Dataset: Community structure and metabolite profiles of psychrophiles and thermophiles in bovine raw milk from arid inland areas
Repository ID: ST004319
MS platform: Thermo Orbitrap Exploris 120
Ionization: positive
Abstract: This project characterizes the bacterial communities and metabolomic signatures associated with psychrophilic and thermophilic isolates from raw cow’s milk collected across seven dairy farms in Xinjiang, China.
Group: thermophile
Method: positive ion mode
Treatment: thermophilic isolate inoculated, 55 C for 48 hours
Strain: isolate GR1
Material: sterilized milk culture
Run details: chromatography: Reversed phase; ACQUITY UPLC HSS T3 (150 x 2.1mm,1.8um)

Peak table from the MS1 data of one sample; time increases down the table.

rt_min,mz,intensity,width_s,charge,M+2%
5.20,300.2179,8.5e4,2,-,-
5.20,130.5219,7.9e4,20,-,-
5.20,650.6057,6.5e4,3,-,-
5.20,315.4316,6.3e4,5,-,-
5.20,267.1964,1.1e5,2,-,-
5.20,354.2261,7.3e4,3,-,-
5.20,323.4934,5.8e4,8,-,-
5.20,362.5941,5.5e4,4,-,-
5.20,230.1403,4.6e4,5,-,-
5.20,353.2311,4.5e4,7,-,-
5.21,288.2631,1.3e5,4,-,-
5.21,289.3149,8.5e4,4,-,-
5.21,315.6322,7.3e4,3,-,-
5.21,651.0085,7.0e4,5,-,-
5.21,255.2327,4.7e4,8,-,-
5.21,288.3348,4.5e4,1,-,-
5.21,393.2412,4.1e4,8,-,-
5.21,112.5197,6.5e4,8,-,-
5.21,591.4271,5.6e4,8,-,-
5.21,686.2029,5.6e4,7,-,-
5.21,143.9594,4.1e4,4,-,-
5.21,362.2604,4.0e4,4,-,-
5.21,100.5129,3.9e4,5,-,-
5.22,288.1762,1.6e5,2,1,-
5.22,354.9329,1.4e5,30,-,-
5.22,390.3595,6.0e4,3,-,-
5.22,261.5595,4.7e4,2,-,-
5.22,261.8935,3.9e4,4,-,-
5.22,397.3841,3.9e4,13,-,-
5.22,254.2485,1.2e5,3,-,-
5.22,391.8356,9.6e4,3,2,-
5.22,183.9891,4.9e4,7,-,-
5.22,313.2747,4.4e4,6,-,-
5.22,576.5077,3.9e4,8,-,-
5.22,185.0925,3.9e4,3,-,-
5.23,354.2660,9.5e4,5,-,-
5.23,200.2014,5.4e4,10,-,-
5.23,283.2751,5.0e4,2,-,-
5.23,184.0021,4.2e4,7,-,-
5.23,307.1896,4.7e4,6,-,-
5.23,273.1683,4.6e4,9,-,-
5.23,150.0271,4.2e4,3,-,-
5.24,149.9564,1.3e5,1,-,-
5.24,307.0977,7.0e4,2,-,-
5.24,265.1789,4.0e4,3,-,-
5.24,100.5128,3.9e4,2,-,-
5.24,313.0905,1.8e5,3,-,-
5.24,235.1329,8.8e4,4,-,-
5.24,423.2900,4.6e4,1,-,-
5.24,674.4848,3.8e4,8,-,-
5.25,211.1335,1.4e5,3,-,-
5.25,213.1468,1.1e5,3,-,-
5.25,116.9622,9.6e4,10,-,-
5.25,291.1084,7.6e4,3,-,-
5.25,241.1345,4.5e4,1,-,-
5.25,685.2051,7.1e4,19,-,-
5.25,249.1854,6.5e4,2,-,-
5.25,394.5392,4.9e4,3,-,-
5.26,279.1787,3.1e5,2,-,-
5.26,311.2229,1.9e5,4,-,-
5.26,365.2781,1.5e5,3,-,-
5.26,115.9643,1.0e5,6,-,-
5.26,756.5553,6.7e4,7,-,-
5.26,578.5243,6.5e4,2,-,-
5.26,675.4967,6.1e4,7,-,-
5.26,110.0086,8.6e4,10,-,-
5.26,193.1226,7.8e4,3,-,-
5.26,437.2444,6.8e4,4,-,-
5.26,130.5335,4.5e4,11,-,-
5.27,310.2720,3.3e5,2,-,-
5.27,240.2330,2.2e5,3,-,-
5.27,109.0226,2.1e5,49,-,-
5.27,583.5589,1.8e5,2,-,-
5.27,943.5638,1.4e5,2,-,-
5.27,354.2986,1.2e5,2,-,-
5.27,293.2121,1.1e5,4,-,-
5.27,965.5458,1.1e5,2,-,-
5.27,331.1917,8.7e4,3,-,-
5.27,473.2876,8.1e4,2,-,-
5.27,310.1140,7.7e4,20,-,-
5.27,101.5089,6.7e4,2,-,-
5.27,100.0139,6.2e4,4,-,-
5.27,135.0807,5.9e4,2,-,-
5.27,165.9913,4.3e4,9,-,-
5.27,650.8071,9.2e4,2,-,-
5.27,394.2879,7.4e4,7,-,-
5.27,274.0929,7.0e4,7,-,-
5.27,339.3272,6.3e4,5,-,-
5.27,209.1541,6.0e4,5,-,-
5.28,207.1749,1.3e5,37,-,-
5.28,144.0658,6.6e4,9,-,-
5.28,225.1322,5.7e4,3,-,-
5.28,261.1104,3.2e5,5,1,-
5.28,472.2853,2.8e5,3,2,-
5.28,258.2431,1.6e5,2,-,-
5.28,172.1700,1.3e5,3,-,-
5.28,178.9911,9.6e4,44,-,-
5.28,273.1685,6.7e4,2,-,-
5.28,184.4858,6.6e4,3,-,-
5.28,944.5660,6.4e4,2,-,-
5.28,152.9953,4.9e4,46,-,-
5.28,102.0915,3.8e4,13,-,-
5.29,163.0757,9.0e4,5,-,-
5.29,132.5315,5.6e4,8,-,-
5.29,143.0342,5.6e4,49,-,-
5.29,540.2198,2.1e5,3,-,-
5.29,100.5129,6.4e4,3,-,-
5.30,225.1968,7.2e4,1,-,-
5.30,277.2172,5.3e4,2,-,-
5.30,167.0132,4.7e4,2,-,-
5.30,247.1788,9.6e4,2,-,-
5.31,574.3607,1.1e5,5,-,-
5.31,293.1730,5.7e4,1,-,-
5.31,262.1810,3.9e4,1,-,-
5.31,438.2756,5.3e4,1,-,-
5.32,455.3532,2.9e5,4,1,-
5.32,130.0502,2.3e5,93,-,-
5.32,114.9718,6.5e4,2,-,-
5.32,244.2274,5.0e4,1,-,-
5.32,207.1368,4.2e4,3,-,-
5.32,323.4932,1.2e5,6,-,-
5.32,178.1230,6.7e4,4,-,-
5.33,583.5594,1.7e5,2,1,-
5.33,351.2707,1.3e5,4,-,-
5.33,100.0139,8.5e4,3,-,-
5.33,184.0018,5.3e4,3,-,-
5.33,405.3696,5.2e4,2,-,-
5.33,291.2993,2.2e5,3,-,-
5.33,193.1222,1.0e5,2,-,-
5.33,371.3166,9.8e4,12,-,-
5.33,101.5089,8.7e4,6,-,-
5.33,267.0610,8.0e4,3,-,-
5.33,315.6318,1.5e5,2,-,-
5.33,167.1069,1.3e5,3,-,-
5.33,184.4857,9.8e4,2,-,-
5.33,348.3121,8.5e4,2,-,-
5.33,202.1806,8.4e4,10,-,-
5.33,213.6353,6.1e4,2,-,-
5.33,104.0708,5.7e4,3,-,-
5.33,143.9593,5.3e4,3,-,-
5.33,349.2005,5.2e4,6,-,-
5.33,181.1228,4.6e4,2,-,-
5.34,195.9939,2.0e5,92,-,-
5.34,321.2340,1.8e5,2,-,-
5.34,270.2799,1.1e5,2,-,-
5.34,542.5080,7.0e4,7,-,-
5.34,395.3683,6.3e4,6,-,-
5.35,358.2288,1.2e5,2,-,-
5.35,242.2849,9.2e4,4,-,-
5.35,133.1015,7.1e4,4,-,-
5.35,847.9017,5.9e4,4,-,-
5.35,124.0396,5.8e4,45,-,-
5.35,350.9365,1.3e5,4,-,-
5.35,112.5197,7.9e4,2,-,-
5.35,195.1385,6.4e4,3,-,-
5.35,267.7851,4.8e4,4,-,-
5.36,353.2307,3.3e5,3,1,-
5.36,267.1962,1.3e5,4,-,-
5.36,335.0854,1.1e5,2,-,-
5.36,158.1543,1.0e5,3,-,-
5.36,223.1699,8.2e4,3,-,-
5.36,328.1213,7.7e4,3,-,-
5.36,183.1748,7.1e4,3,-,-
5.36,182.5881,6.7e4,4,-,-
5.36,260.0042,2.1e5,3,-,-
5.36,301.0309,1.4e5,2,-,-
5.36,323.2425,1.2e5,15,2,-
5.36,200.1470,1.2e5,3,-,-
5.36,339.3741,9.1e4,7,1,-
5.36,151.0757,6.9e4,2,-,-
5.36,330.5013,6.5e4,5,-,-
5.36,591.4273,5.4e4,6,-,-
5.36,278.0147,4.9e4,1,-,-
5.36,283.2638,4.1e4,17,-,-
5.36,103.9558,4.0e4,17,-,-
5.37,230.2483,1.6e5,3,-,-
5.37,268.1891,1.4e5,3,-,-
5.37,330.2505,7.4e4,3,-,-
5.37,315.4311,6.2e4,4,-,-
5.37,151.1485,5.9e4,3,-,-
5.37,147.1171,5.6e4,3,-,-
5.37,324.2365,5.1e4,2,-,-
5.37,119.0858,4.8e4,5,-,-
5.37,149.1328,4.6e4,3,-,-
5.37,334.1142,4.4e4,5,-,-
5.37,155.1071,4.3e4,6,-,-
5.37,109.1014,1.4e5,3,-,-
5.37,847.2994,1.2e5,7,-,-
5.37,415.1722,1.2e5,3,-,-
5.37,469.1806,8.5e4,2,-,-
5.37,477.3675,7.4e4,3,-,-
5.37,369.5999,7.0e4,4,3,-
5.37,167.0132,5.8e4,3,-,-
5.37,137.0964,5.6e4,2,-,-
5.37,180.0660,4.1e4,6,-,-
5.37,123.1171,4.0e4,3,-,-
5.37,107.0493,1.9e5,2,-,-
5.37,277.2170,8.6e4,5,-,-
5.37,108.0230,8.6e4,2,-,-
5.37,266.1524,8.4e4,4,-,-
